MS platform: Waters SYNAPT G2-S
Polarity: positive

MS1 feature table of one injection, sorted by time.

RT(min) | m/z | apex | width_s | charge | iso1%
13.31 | 122.097 | 6.2e3 | 17 | - | -
13.31 | 158.964 | 4.8e3 | 12 | - | -
13.31 | 194.117 | 4.4e3 | 17 | 1 | 10
13.31 | 107.967 | 2.6e3 | 20 | - | -
13.31 | 742.603 | 2.5e3 | 32 | - | -
13.37 | 124.087 | 2.0e4 | 250 | - | -
13.37 | 118.087 | 1.1e4 | 17 | - | -
13.37 | 247.166 | 1.1e4 | 17 | - | -
13.37 | 165.113 | 3.8e3 | 13 | - | -
13.37 | 189.113 | 3.7e3 | 13 | - | -
13.37 | 140.068 | 3.0e3 | 20 | - | -
13.45 | 133.929 | 4.9e3 | 13 | - | -
13.45 | 117.959 | 2.5e3 | 16 | - | -
13.50 | 113.964 | 2.6e4 | 33 | 1 | 5
13.50 | 131.930 | 6.1e3 | 16 | - | -
13.50 | 101.950 | 3.0e3 | 16 | - | -
14.16 | 191.940 | 3.0e3 | 59 | - | -
